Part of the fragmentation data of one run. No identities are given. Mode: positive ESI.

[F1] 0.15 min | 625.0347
1) 331.956 (2)
2) 393.971 (3)
3) 415.973 (3)
4) 455.987 (2)
5) 475.993 (4)
6) 477.988 (6)
7) 540.006 (14)
8) 541.009 (4)
9) 558.016 (5)
10) 622.029 (100)
11) 623.032 (32)

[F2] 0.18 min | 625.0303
1) 331.955 (3)
2) 393.970 (4)
3) 415.972 (2)
4) 455.986 (3)
5) 475.993 (3)
6) 477.989 (5)
7) 540.006 (14)
8) 541.010 (3)
9) 558.017 (4)
10) 622.029 (100)
11) 623.032 (31)

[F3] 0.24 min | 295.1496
1) 84.083 (70)
2) 113.123 (5)
3) 120.003 (7)
4) 129.099 (13)
5) 130.088 (100)
6) 131.090 (7)
7) 147.114 (58)
8) 148.005 (5)
9) 148.114 (14)
10) 150.015 (31)
11) 169.112 (6)
12) 178.010 (5)
13) 178.058 (5)
14) 185.030 (5)
15) 191.076 (51)
16) 192.024 (18)
17) 192.078 (8)
18) 200.038 (8)
19) 203.049 (5)
20) 213.125 (9)
21) 221.091 (6)
22) 253.111 (6)

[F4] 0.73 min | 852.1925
1) 183.149 (2)
2) 185.162 (2)
3) 229.154 (100)
4) 230.157 (16)
5) 231.170 (29)
6) 232.173 (4)
7) 622.029 (19)
8) 623.026 (3)

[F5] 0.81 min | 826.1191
1) 188.070 (30)
2) 189.075 (3)
3) 205.096 (8)
4) 540.007 (2)
5) 622.029 (100)
6) 623.033 (12)

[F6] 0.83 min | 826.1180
1) 146.060 (2)
2) 188.070 (31)
3) 189.073 (4)
4) 205.097 (9)
5) 540.006 (2)
6) 622.028 (100)
7) 623.031 (14)

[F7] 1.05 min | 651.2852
1) 132.101 (21)
2) 189.083 (18)
3) 197.129 (54)
4) 199.071 (20)
5) 217.081 (60)
6) 226.082 (41)
7) 231.097 (18)
8) 241.080 (37)
9) 243.132 (100)
10) 244.091 (55)
11) 259.093 (46)
12) 286.101 (20)
13) 328.112 (36)
14) 345.142 (21)
15) 346.123 (55)
16) 355.123 (27)
17) 373.132 (34)
18) 391.145 (24)
19) 484.164 (24)
20) 502.170 (31)
21) 520.187 (52)
22) 651.289 (19)

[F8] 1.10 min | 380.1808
1) 103.055 (8)
2) 118.068 (5)
3) 118.085 (10)
4) 120.081 (100)
5) 121.085 (15)
6) 132.083 (5)
7) 146.065 (5)
8) 155.023 (5)
9) 159.096 (7)
10) 166.093 (7)
11) 187.088 (7)
12) 199.100 (7)
13) 212.092 (6)
14) 219.142 (13)
15) 225.985 (5)
16) 233.112 (5)
17) 237.118 (7)
18) 248.081 (6)
19) 281.117 (9)
20) 281.140 (6)
21) 347.121 (5)
22) 378.168 (9)

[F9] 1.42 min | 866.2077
1) 86.098 (14)
2) 132.101 (4)
3) 199.182 (7)
4) 227.175 (3)
5) 245.186 (100)
6) 246.193 (9)
7) 247.200 (3)
8) 622.030 (36)
9) 623.033 (3)

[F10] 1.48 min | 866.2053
1) 86.098 (6)
2) 199.182 (5)
3) 200.186 (3)
4) 227.177 (2)
5) 245.186 (100)
6) 246.188 (14)
7) 247.188 (3)
8) 540.010 (3)
9) 622.029 (46)
10) 623.025 (6)

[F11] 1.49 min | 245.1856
1) 86.098 (100)
2) 87.100 (13)
3) 95.062 (2)
4) 103.054 (5)
5) 110.025 (2)
6) 110.058 (3)
7) 128.005 (2)
8) 129.098 (2)
9) 130.065 (32)
10) 131.070 (4)
11) 132.102 (9)
12) 135.064 (3)
13) 138.062 (3)
14) 141.102 (3)
15) 164.142 (2)
16) 182.157 (3)
17) 203.081 (3)
18) 237.117 (2)

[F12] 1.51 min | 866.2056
1) 86.098 (12)
2) 132.103 (6)
3) 199.180 (10)
4) 245.186 (100)
5) 246.190 (13)
6) 377.178 (2)
7) 622.030 (42)
8) 623.033 (7)

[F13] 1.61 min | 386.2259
1) 83.063 (8)
2) 110.025 (7)
3) 110.072 (87)
4) 111.061 (7)
5) 113.069 (9)
6) 115.051 (7)
7) 120.087 (8)
8) 127.143 (8)
9) 141.103 (9)
10) 156.077 (35)
11) 166.086 (9)
12) 167.023 (7)
13) 173.089 (10)
14) 195.044 (10)
15) 197.077 (7)
16) 247.131 (12)
17) 254.094 (7)
18) 285.100 (8)
19) 311.994 (8)
20) 340.223 (62)
21) 341.229 (18)
22) 386.227 (100)

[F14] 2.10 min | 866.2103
1) 86.096 (11)
2) 87.095 (3)
3) 132.101 (7)
4) 200.192 (3)
5) 227.177 (4)
6) 229.131 (2)
7) 245.186 (100)
8) 246.188 (20)
9) 247.190 (3)
10) 346.131 (2)
11) 360.024 (2)
12) 420.199 (3)
13) 460.183 (2)
14) 475.167 (2)
15) 531.161 (2)
16) 540.015 (2)
17) 622.030 (52)
18) 622.141 (2)
19) 623.029 (15)
20) 692.154 (2)
21) 760.256 (2)
22) 808.160 (3)

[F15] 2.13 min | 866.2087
1) 86.098 (14)
2) 245.150 (3)
3) 245.186 (100)
4) 246.073 (3)
5) 246.192 (11)
6) 247.193 (5)
7) 259.140 (2)
8) 310.170 (3)
9) 351.142 (4)
10) 516.693 (2)
11) 540.012 (3)
12) 622.029 (72)
13) 623.031 (10)
14) 676.746 (2)
15) 760.875 (2)

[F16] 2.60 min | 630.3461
1) 173.127 (59)
2) 200.138 (6)
3) 201.123 (65)
4) 202.125 (5)
5) 213.121 (5)
6) 214.117 (4)
7) 215.123 (6)
8) 217.084 (6)
9) 217.118 (100)
10) 218.120 (8)
11) 255.096 (5)
12) 282.174 (6)
13) 297.107 (14)
14) 300.193 (18)
15) 313.152 (12)
16) 314.135 (17)
17) 331.162 (15)
18) 355.203 (4)
19) 369.211 (5)
20) 396.181 (5)
21) 414.231 (5)
22) 613.325 (5)

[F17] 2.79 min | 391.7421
1) 86.099 (21)
2) 120.079 (28)
3) 130.089 (27)
4) 147.115 (27)
5) 171.111 (35)
6) 173.129 (17)
7) 181.098 (63)
8) 183.114 (54)
9) 195.079 (30)
10) 199.108 (54)
11) 209.093 (23)
12) 211.107 (20)
13) 212.102 (32)
14) 226.157 (19)
15) 232.119 (19)
16) 244.164 (100)
17) 245.159 (18)
18) 278.111 (33)
19) 279.103 (17)
20) 295.141 (34)
21) 296.128 (17)
22) 364.201 (16)

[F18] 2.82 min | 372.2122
1) 84.082 (2)
2) 96.082 (2)
3) 98.098 (41)
4) 110.072 (12)
5) 112.113 (100)
6) 113.115 (5)
7) 116.074 (2)
8) 140.142 (3)
9) 156.077 (6)
10) 157.079 (2)
11) 160.060 (5)
12) 183.188 (4)
13) 211.180 (43)
14) 212.180 (4)
15) 215.139 (3)
16) 239.173 (3)
17) 273.145 (19)
18) 274.144 (3)
19) 324.228 (7)
20) 370.234 (9)

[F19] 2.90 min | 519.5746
1) 110.072 (71)
2) 120.081 (67)
3) 136.078 (29)
4) 175.118 (45)
5) 184.072 (62)
6) 195.038 (23)
7) 199.070 (27)
8) 212.066 (33)
9) 213.087 (28)
10) 217.082 (26)
11) 229.093 (35)
12) 230.112 (100)
13) 234.126 (28)
14) 239.114 (29)
15) 245.079 (34)
16) 272.101 (31)
17) 295.153 (34)
18) 312.178 (28)
19) 342.106 (23)
20) 348.177 (24)
21) 482.195 (33)
22) 511.276 (46)

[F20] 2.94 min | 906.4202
1) 120.078 (9)
2) 199.107 (13)
3) 227.103 (14)
4) 228.105 (5)
5) 229.116 (7)
6) 247.134 (8)
7) 276.136 (18)
8) 333.157 (6)
9) 356.146 (20)
10) 376.171 (6)
11) 406.203 (7)
12) 415.216 (15)
13) 416.197 (5)
14) 434.206 (11)
15) 455.212 (5)
16) 473.222 (100)
17) 474.226 (13)
18) 574.272 (6)
19) 660.295 (5)
20) 789.341 (6)
21) 888.410 (6)
22) 906.417 (61)

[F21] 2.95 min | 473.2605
1) 98.097 (25)
2) 110.065 (12)
3) 112.114 (6)
4) 116.070 (5)
5) 128.071 (29)
6) 129.073 (6)
7) 156.101 (5)
8) 166.053 (14)
9) 170.090 (10)
10) 183.112 (5)
11) 199.146 (13)
12) 211.180 (27)
13) 215.102 (11)
14) 219.135 (4)
15) 225.086 (5)
16) 227.138 (100)
17) 228.141 (7)
18) 229.153 (30)
19) 239.174 (6)
20) 243.102 (9)
21) 255.134 (46)
22) 342.166 (6)

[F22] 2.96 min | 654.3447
1) 127.086 (3)
2) 141.067 (3)
3) 155.082 (17)
4) 187.071 (6)
5) 195.111 (4)
6) 197.127 (4)
7) 212.139 (30)
8) 213.142 (4)
9) 240.134 (13)
10) 243.135 (12)
11) 256.129 (5)
12) 261.145 (5)
13) 284.124 (45)
14) 285.127 (6)
15) 300.153 (3)
16) 302.134 (6)
17) 318.166 (7)
18) 369.211 (3)
19) 397.210 (8)
20) 415.218 (100)
21) 416.222 (20)
22) 417.224 (3)

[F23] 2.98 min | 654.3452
1) 113.071 (5)
2) 127.087 (3)
3) 141.065 (4)
4) 155.082 (17)
5) 187.071 (7)
6) 195.114 (3)
7) 197.128 (4)
8) 212.139 (34)
9) 213.141 (3)
10) 240.134 (12)
11) 243.133 (15)
12) 256.129 (7)
13) 261.143 (5)
14) 284.123 (44)
15) 285.127 (6)
16) 302.134 (6)
17) 318.166 (6)
18) 369.212 (4)
19) 397.207 (7)
20) 415.218 (100)
21) 416.221 (18)
22) 417.225 (3)

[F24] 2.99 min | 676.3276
1) 126.054 (2)
2) 213.121 (1)
3) 217.081 (3)
4) 234.118 (1)
5) 263.140 (2)
6) 287.142 (1)
7) 324.117 (1)
8) 346.129 (2)
9) 434.202 (2)
10) 435.206 (1)
11) 437.202 (2)
12) 517.242 (2)
13) 520.206 (3)
14) 536.273 (5)
15) 545.231 (2)
16) 563.243 (34)
17) 564.248 (8)
18) 565.249 (3)
19) 633.284 (5)
20) 634.293 (2)
21) 635.278 (1)
22) 676.327 (100)

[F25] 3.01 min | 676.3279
1) 136.076 (1)
2) 229.094 (1)
3) 229.148 (1)
4) 230.112 (1)
5) 263.136 (1)
6) 324.115 (1)
7) 346.123 (1)
8) 362.204 (1)
9) 423.180 (2)
10) 434.196 (3)
11) 437.201 (1)
12) 517.242 (2)
13) 520.201 (3)
14) 536.268 (3)
15) 545.232 (1)
16) 563.244 (32)
17) 564.246 (7)
18) 565.251 (2)
19) 633.279 (3)
20) 634.294 (1)
21) 659.299 (1)
22) 676.328 (100)

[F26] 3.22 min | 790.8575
1) 120.082 (24)
2) 181.059 (12)
3) 185.055 (11)
4) 199.071 (35)
5) 216.097 (78)
6) 217.096 (15)
7) 226.082 (23)
8) 244.093 (100)
9) 258.145 (11)
10) 263.103 (12)
11) 275.172 (14)
12) 388.256 (22)
13) 391.161 (27)
14) 417.161 (12)
15) 465.161 (11)
16) 560.302 (51)
17) 561.308 (12)
18) 659.377 (23)
19) 708.246 (12)
20) 774.396 (37)
21) 775.403 (16)
22) 790.857 (17)

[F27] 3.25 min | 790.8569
1) 101.073 (18)
2) 120.082 (31)
3) 157.063 (17)
4) 185.055 (16)
5) 199.071 (53)
6) 216.097 (100)
7) 226.084 (37)
8) 240.135 (23)
9) 244.091 (91)
10) 258.145 (23)
11) 263.102 (17)
12) 301.155 (16)
13) 346.133 (21)
14) 388.254 (20)
15) 391.157 (23)
16) 506.189 (18)
17) 532.193 (25)
18) 560.301 (44)
19) 561.305 (17)
20) 659.374 (27)
21) 774.398 (52)
22) 775.402 (19)

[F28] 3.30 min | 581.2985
1) 101.071 (5)
2) 120.081 (66)
3) 121.085 (7)
4) 159.077 (4)
5) 171.112 (4)
6) 225.170 (12)
7) 231.110 (7)
8) 253.164 (4)
9) 265.154 (24)
10) 269.162 (4)
11) 270.192 (7)
12) 283.159 (11)
13) 296.120 (4)
14) 296.207 (5)
15) 313.233 (10)
16) 314.133 (4)
17) 340.669 (6)
18) 368.192 (12)
19) 385.219 (100)
20) 386.221 (14)
21) 387.224 (4)
22) 565.308 (5)

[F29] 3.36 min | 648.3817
1) 129.104 (23)
2) 136.073 (9)
3) 164.070 (11)
4) 197.128 (10)
5) 207.112 (33)
6) 213.121 (9)
7) 229.155 (100)
8) 234.123 (15)
9) 235.111 (11)
10) 262.115 (29)
11) 272.163 (9)
12) 284.119 (20)
13) 295.156 (11)
14) 329.143 (11)
15) 348.208 (11)
16) 349.150 (10)
17) 387.201 (9)
18) 412.218 (15)
19) 430.237 (10)
20) 525.301 (8)
21) 614.289 (12)
22) 648.388 (15)

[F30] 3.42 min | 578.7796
1) 120.082 (27)
2) 136.076 (15)
3) 156.102 (18)
4) 159.093 (28)
5) 171.078 (9)
6) 175.121 (10)
7) 199.105 (9)
8) 201.123 (100)
9) 202.127 (10)
10) 215.140 (8)
11) 217.094 (7)
12) 217.119 (30)
13) 229.119 (15)
14) 255.096 (7)
15) 277.120 (7)
16) 283.144 (12)
17) 304.113 (7)
18) 314.133 (9)
19) 316.161 (9)
20) 333.193 (14)
21) 401.169 (8)
22) 462.226 (8)

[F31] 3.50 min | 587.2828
1) 86.096 (2)
2) 120.080 (3)
3) 136.074 (3)
4) 141.103 (4)
5) 159.119 (2)
6) 175.119 (2)
7) 180.102 (2)
8) 183.149 (2)
9) 192.101 (3)
10) 197.123 (2)
11) 219.115 (2)
12) 229.155 (5)
13) 233.163 (3)
14) 257.128 (11)
15) 258.129 (4)
16) 284.124 (3)
17) 287.125 (2)
18) 303.133 (7)
19) 304.137 (2)
20) 305.136 (100)
21) 306.139 (16)
22) 307.143 (3)

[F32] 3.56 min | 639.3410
1) 86.098 (3)
2) 110.072 (8)
3) 116.070 (13)
4) 136.074 (4)
5) 159.092 (2)
6) 183.147 (3)
7) 187.106 (3)
8) 211.145 (3)
9) 215.108 (3)
10) 229.156 (4)
11) 251.108 (2)
12) 291.175 (2)
13) 331.163 (100)
14) 332.167 (16)
15) 333.161 (4)
16) 344.152 (2)
17) 438.261 (2)
18) 465.239 (4)
19) 466.245 (2)
20) 494.200 (3)
21) 512.210 (5)
22) 566.297 (3)

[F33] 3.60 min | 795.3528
1) 86.099 (14)
2) 120.082 (50)
3) 173.126 (37)
4) 201.122 (32)
5) 217.064 (8)
6) 217.099 (13)
7) 219.146 (100)
8) 220.153 (20)
9) 234.127 (8)
10) 247.141 (29)
11) 262.118 (22)
12) 361.187 (30)
13) 362.186 (15)
14) 464.231 (12)
15) 480.253 (12)
16) 572.225 (8)
17) 628.252 (8)
18) 636.754 (9)
19) 686.791 (7)
20) 695.291 (14)
21) 695.795 (19)
22) 795.342 (11)

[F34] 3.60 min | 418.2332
1) 147.094 (5)
2) 159.092 (4)
3) 166.086 (13)
4) 175.087 (6)
5) 179.090 (4)
6) 180.103 (8)
7) 193.097 (64)
8) 194.099 (9)
9) 205.098 (16)
10) 207.113 (3)
11) 233.090 (3)
12) 247.142 (11)
13) 248.148 (3)
14) 249.159 (36)
15) 250.164 (9)
16) 275.136 (4)
17) 276.145 (6)
18) 293.149 (22)
19) 294.157 (100)
20) 295.161 (14)
21) 319.164 (4)
22) 418.233 (12)

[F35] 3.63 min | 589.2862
1) 116.070 (10)
2) 136.077 (6)
3) 147.121 (5)
4) 159.093 (8)
5) 162.094 (6)
6) 171.146 (5)
7) 183.113 (5)
8) 218.117 (48)
9) 219.121 (7)
10) 227.101 (26)
11) 227.137 (5)
12) 228.107 (5)
13) 229.154 (5)
14) 246.111 (100)
15) 247.115 (14)
16) 256.114 (5)
17) 263.105 (5)
18) 263.139 (6)
19) 341.149 (5)
20) 345.147 (5)
21) 345.180 (20)
22) 346.188 (9)

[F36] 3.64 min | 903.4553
1) 215.139 (83)
2) 244.106 (14)
3) 271.102 (17)
4) 316.189 (52)
5) 359.197 (21)
6) 360.197 (17)
7) 388.164 (40)
8) 429.191 (16)
9) 457.184 (25)
10) 475.199 (23)
11) 542.270 (21)
12) 543.267 (15)
13) 560.283 (25)
14) 570.268 (47)
15) 588.276 (34)
16) 653.313 (19)
17) 661.330 (22)
18) 671.315 (59)
19) 672.316 (15)
20) 689.325 (92)
21) 690.328 (46)
22) 903.453 (100)

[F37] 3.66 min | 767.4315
1) 155.083 (9)
2) 159.087 (5)
3) 182.082 (5)
4) 187.075 (6)
5) 213.120 (6)
6) 226.157 (14)
7) 229.156 (7)
8) 243.131 (6)
9) 254.149 (100)
10) 256.127 (6)
11) 284.124 (28)
12) 285.131 (6)
13) 308.197 (5)
14) 318.168 (5)
15) 353.217 (35)
16) 397.209 (5)
17) 405.246 (5)
18) 415.220 (95)
19) 416.222 (27)
20) 418.234 (10)
21) 514.285 (8)
22) 767.435 (6)

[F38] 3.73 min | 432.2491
1) 112.114 (4)
2) 146.099 (4)
3) 147.091 (5)
4) 166.087 (10)
5) 175.085 (6)
6) 179.093 (6)
7) 180.104 (5)
8) 193.096 (53)
9) 194.100 (11)
10) 205.097 (15)
11) 207.113 (5)
12) 233.092 (5)
13) 251.105 (5)
14) 261.157 (11)
15) 263.175 (41)
16) 264.180 (5)
17) 290.161 (4)
18) 307.166 (18)
19) 308.173 (100)
20) 309.176 (14)
21) 310.181 (4)
22) 432.249 (20)

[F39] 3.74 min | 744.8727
1) 120.080 (16)
2) 136.077 (21)
3) 159.090 (56)
4) 162.091 (74)
5) 229.155 (16)
6) 230.115 (14)
7) 233.166 (38)
8) 249.158 (15)
9) 261.161 (19)
10) 275.174 (100)
11) 276.178 (22)
12) 296.118 (13)
13) 303.174 (58)
14) 304.171 (15)
15) 318.146 (13)
16) 322.158 (22)
17) 323.159 (13)
18) 333.120 (13)
19) 420.207 (21)
20) 431.231 (17)
21) 437.174 (27)
22) 647.340 (18)

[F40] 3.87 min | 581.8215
1) 86.098 (14)
2) 120.081 (24)
3) 130.064 (10)
4) 159.091 (44)
5) 175.119 (41)
6) 185.165 (100)
7) 186.164 (11)
8) 213.160 (38)
9) 216.096 (12)
10) 217.098 (13)
11) 228.134 (12)
12) 234.124 (34)
13) 260.138 (9)
14) 262.118 (37)
15) 271.175 (17)
16) 272.175 (15)
17) 288.202 (16)
18) 376.162 (9)
19) 457.255 (12)
20) 474.282 (14)
21) 477.208 (12)
22) 575.327 (22)

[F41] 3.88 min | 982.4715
1) 173.129 (11)
2) 183.115 (9)
3) 187.148 (11)
4) 199.109 (12)
5) 215.141 (13)
6) 227.102 (35)
7) 229.115 (9)
8) 254.149 (9)
9) 298.140 (12)
10) 356.144 (30)
11) 357.144 (18)
12) 358.154 (10)
13) 387.189 (18)
14) 455.214 (22)
15) 473.225 (100)
16) 474.227 (39)
17) 500.271 (12)
18) 536.252 (15)
19) 684.313 (10)
20) 694.332 (10)
21) 797.401 (41)
22) 798.406 (27)

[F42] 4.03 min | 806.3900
1) 120.081 (22)
2) 175.120 (12)
3) 187.144 (26)
4) 215.140 (21)
5) 217.081 (17)
6) 219.148 (28)
7) 227.066 (17)
8) 245.077 (100)
9) 246.080 (14)
10) 247.143 (24)
11) 298.139 (18)
12) 310.211 (14)
13) 326.134 (16)
14) 344.145 (59)
15) 361.191 (14)
16) 411.227 (13)
17) 439.218 (15)
18) 457.226 (15)
19) 719.367 (19)
20) 773.343 (52)
21) 773.848 (28)
22) 774.345 (20)

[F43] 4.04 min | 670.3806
1) 120.079 (23)
2) 134.085 (15)
3) 136.077 (46)
4) 159.091 (12)
5) 199.180 (23)
6) 207.115 (17)
7) 229.154 (12)
8) 233.164 (93)
9) 243.136 (12)
10) 249.159 (40)
11) 261.160 (100)
12) 262.164 (21)
13) 279.136 (28)
14) 297.143 (22)
15) 301.151 (23)
16) 321.150 (12)
17) 374.243 (36)
18) 392.217 (18)
19) 532.237 (18)
20) 622.025 (12)
21) 655.298 (25)
22) 668.403 (15)

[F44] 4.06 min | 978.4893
1) 110.072 (6)
2) 212.102 (6)
3) 216.098 (15)
4) 219.133 (12)
5) 239.111 (11)
6) 317.146 (6)
7) 329.180 (7)
8) 354.140 (5)
9) 382.211 (6)
10) 425.178 (7)
11) 434.223 (5)
12) 482.197 (22)
13) 664.338 (11)
14) 692.336 (28)
15) 693.340 (11)
16) 777.430 (13)
17) 778.423 (6)
18) 805.420 (100)
19) 806.422 (40)
20) 807.427 (10)
21) 826.382 (6)
22) 978.493 (6)

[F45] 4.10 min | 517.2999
1) 126.022 (6)
2) 131.087 (4)
3) 138.053 (4)
4) 161.132 (6)
5) 187.075 (3)
6) 213.126 (4)
7) 213.161 (4)
8) 235.102 (5)
9) 241.153 (3)
10) 277.187 (5)
11) 323.195 (10)
12) 337.253 (6)
13) 404.253 (5)
14) 414.335 (5)
15) 420.246 (25)
16) 421.246 (7)
17) 462.262 (5)
18) 480.281 (3)
19) 485.405 (3)
20) 515.284 (3)
21) 515.349 (3)
22) 517.300 (100)

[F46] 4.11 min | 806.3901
1) 120.079 (26)
2) 183.149 (21)
3) 187.145 (23)
4) 197.128 (24)
5) 201.123 (20)
6) 219.147 (100)
7) 234.122 (25)
8) 247.144 (29)
9) 361.186 (42)
10) 401.176 (47)
11) 405.226 (49)
12) 414.237 (20)
13) 414.736 (23)
14) 461.768 (28)
15) 463.177 (21)
16) 500.246 (72)
17) 514.298 (21)
18) 585.331 (24)
19) 613.330 (87)
20) 614.332 (39)
21) 726.419 (98)
22) 727.420 (26)

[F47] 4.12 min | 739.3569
1) 120.080 (25)
2) 130.065 (30)
3) 159.095 (32)
4) 169.097 (23)
5) 173.130 (19)
6) 180.100 (24)
7) 201.121 (20)
8) 235.110 (23)
9) 246.106 (16)
10) 256.153 (27)
11) 301.164 (17)
12) 309.106 (23)
13) 357.242 (21)
14) 385.220 (17)
15) 513.350 (29)
16) 514.353 (26)
17) 543.279 (20)
18) 601.295 (17)
19) 613.366 (23)
20) 628.377 (19)
21) 635.352 (26)
22) 739.359 (100)

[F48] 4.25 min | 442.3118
1) 145.101 (7)
2) 155.084 (6)
3) 157.099 (7)
4) 159.116 (15)
5) 171.114 (6)
6) 197.130 (6)
7) 211.145 (11)
8) 223.147 (6)
9) 225.161 (8)
10) 229.157 (8)
11) 245.147 (8)
12) 253.190 (5)
13) 271.164 (6)
14) 311.196 (6)
15) 317.225 (8)
16) 335.233 (27)
17) 341.242 (7)
18) 353.244 (100)
19) 354.250 (27)
20) 371.254 (55)
21) 372.258 (13)
22) 389.266 (6)

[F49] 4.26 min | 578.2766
1) 108.048 (18)
2) 157.099 (11)
3) 209.130 (19)
4) 213.162 (16)
5) 227.140 (15)
6) 255.168 (12)
7) 295.239 (13)
8) 319.238 (37)
9) 320.241 (19)
10) 337.249 (91)
11) 338.254 (29)
12) 355.257 (16)
13) 380.290 (100)
14) 381.294 (19)
15) 398.307 (20)
16) 399.303 (18)
17) 416.312 (12)
18) 444.287 (61)
19) 445.292 (27)
20) 447.271 (14)
21) 462.300 (16)
22) 576.287 (12)

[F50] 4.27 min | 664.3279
1) 205.096 (6)
2) 273.157 (15)
3) 275.173 (7)
4) 343.160 (15)
5) 371.182 (6)
6) 372.189 (25)
7) 373.192 (16)
8) 374.165 (7)
9) 416.176 (54)
10) 417.184 (28)
11) 418.188 (8)
12) 423.232 (7)
13) 425.255 (17)
14) 469.237 (8)
15) 495.252 (6)
16) 497.273 (5)
17) 540.258 (10)
18) 542.271 (5)
19) 620.337 (10)
20) 621.344 (7)
21) 622.356 (8)
22) 664.327 (100)

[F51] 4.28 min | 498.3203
1) 108.048 (23)
2) 161.133 (5)
3) 175.147 (3)
4) 209.130 (3)
5) 213.161 (5)
6) 319.239 (5)
7) 337.247 (16)
8) 338.253 (5)
9) 355.256 (6)
10) 380.291 (17)
11) 398.301 (45)
12) 399.305 (12)
13) 416.311 (38)
14) 417.317 (9)
15) 426.275 (3)
16) 434.321 (100)
17) 435.325 (22)
18) 436.324 (3)
19) 444.288 (5)
20) 462.300 (12)
21) 463.298 (4)
22) 480.314 (4)

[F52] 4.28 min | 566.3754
1) 113.071 (13)
2) 159.075 (100)
3) 159.115 (9)
4) 160.078 (6)
5) 161.130 (12)
6) 176.104 (6)
7) 200.135 (6)
8) 213.160 (8)
9) 229.153 (6)
10) 237.166 (6)
11) 309.252 (8)
12) 319.238 (16)
13) 322.173 (8)
14) 337.249 (51)
15) 338.252 (21)
16) 355.261 (24)
17) 469.336 (11)
18) 495.316 (37)
19) 496.322 (9)
20) 513.327 (48)
21) 514.331 (20)
22) 566.372 (7)

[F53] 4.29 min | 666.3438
1) 150.089 (4)
2) 205.095 (4)
3) 273.156 (6)
4) 275.173 (11)
5) 291.165 (4)
6) 293.182 (6)
7) 343.162 (5)
8) 344.164 (4)
9) 372.189 (9)
10) 373.193 (7)
11) 416.176 (10)
12) 417.187 (12)
13) 425.250 (17)
14) 426.251 (4)
15) 469.243 (14)
16) 497.272 (6)
17) 524.258 (3)
18) 541.253 (4)
19) 622.352 (10)
20) 623.359 (4)
21) 664.330 (5)
22) 666.342 (100)

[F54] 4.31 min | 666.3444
1) 147.116 (6)
2) 167.090 (6)
3) 192.102 (6)
4) 205.092 (6)
5) 273.155 (6)
6) 275.172 (6)
7) 291.165 (5)
8) 293.179 (7)
9) 343.161 (6)
10) 372.188 (6)
11) 416.177 (6)
12) 417.182 (8)
13) 425.252 (24)
14) 469.240 (12)
15) 497.270 (8)
16) 498.286 (7)
17) 542.266 (6)
18) 620.334 (7)
19) 622.024 (7)
20) 622.356 (10)
21) 623.356 (6)
22) 666.342 (100)

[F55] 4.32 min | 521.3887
1) 84.082 (7)
2) 129.102 (21)
3) 130.086 (24)
4) 147.113 (47)
5) 159.116 (9)
6) 161.130 (10)
7) 175.145 (10)
8) 201.161 (5)
9) 213.164 (5)
10) 229.154 (5)
11) 321.257 (23)
12) 322.257 (8)
13) 337.247 (7)
14) 339.265 (28)
15) 340.269 (10)
16) 485.370 (97)
17) 486.372 (29)
18) 487.371 (6)
19) 501.369 (5)
20) 503.380 (94)
21) 504.382 (33)
22) 521.389 (100)

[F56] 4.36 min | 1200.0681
1) 187.142 (6)
2) 215.140 (7)
3) 219.147 (12)
4) 247.144 (10)
5) 262.116 (6)
6) 310.209 (7)
7) 361.184 (14)
8) 415.253 (5)
9) 1036.466 (4)
10) 1093.500 (5)
11) 1134.023 (5)
12) 1134.514 (4)
13) 1135.018 (4)
14) 1143.021 (7)
15) 1143.526 (7)
16) 1144.031 (5)
17) 1186.064 (4)
18) 1190.565 (11)
19) 1191.059 (14)
20) 1191.556 (11)
21) 1192.056 (5)
22) 1200.063 (100)

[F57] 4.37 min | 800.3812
1) 86.096 (27)
2) 120.080 (35)
3) 157.098 (16)
4) 185.092 (15)
5) 187.142 (100)
6) 188.143 (15)
7) 197.124 (27)
8) 201.122 (40)
9) 215.137 (51)
10) 219.148 (92)
11) 227.173 (13)
12) 234.121 (17)
13) 247.142 (72)
14) 248.146 (15)
15) 262.117 (30)
16) 302.167 (25)
17) 303.168 (16)
18) 310.209 (20)
19) 328.220 (15)
20) 361.183 (52)
21) 362.192 (17)
22) 508.251 (16)

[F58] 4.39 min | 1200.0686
1) 86.098 (7)
2) 120.081 (9)
3) 187.147 (10)
4) 215.134 (7)
5) 219.147 (18)
6) 247.141 (16)
7) 262.116 (13)
8) 302.165 (7)
9) 310.213 (8)
10) 361.186 (19)
11) 415.250 (7)
12) 480.258 (7)
13) 1049.480 (7)
14) 1077.002 (7)
15) 1143.040 (7)
16) 1143.529 (7)
17) 1177.566 (6)
18) 1190.560 (10)
19) 1191.067 (13)
20) 1191.561 (22)
21) 1192.064 (14)
22) 1200.066 (100)

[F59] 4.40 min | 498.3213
1) 108.048 (18)
2) 114.052 (7)
3) 120.085 (6)
4) 145.104 (6)
5) 173.130 (10)
6) 219.165 (5)
7) 235.110 (5)
8) 337.251 (13)
9) 350.226 (5)
10) 380.288 (7)
11) 398.302 (30)
12) 399.303 (9)
13) 414.299 (6)
14) 416.312 (73)
15) 417.320 (11)
16) 434.323 (100)
17) 435.325 (19)
18) 462.299 (18)
19) 465.249 (6)
20) 480.306 (8)
21) 496.333 (15)
22) 498.326 (7)

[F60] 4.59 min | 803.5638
1) 149.061 (8)
2) 179.107 (9)
3) 221.151 (6)
4) 245.147 (6)
5) 279.158 (6)
6) 313.194 (6)
7) 315.104 (6)
8) 316.194 (9)
9) 323.232 (6)
10) 337.249 (8)
11) 338.257 (9)
12) 341.251 (13)
13) 342.249 (8)
14) 355.261 (100)
15) 356.263 (26)
16) 359.256 (9)
17) 371.257 (12)
18) 373.274 (17)
19) 374.275 (7)
20) 388.250 (6)
21) 469.175 (6)
22) 486.139 (6)

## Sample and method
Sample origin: Mus musculus
Acquired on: impact
Method: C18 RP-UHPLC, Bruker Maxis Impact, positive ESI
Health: healthy
Extract: methanol-water (1:1)
Material: caecum tissue
Project: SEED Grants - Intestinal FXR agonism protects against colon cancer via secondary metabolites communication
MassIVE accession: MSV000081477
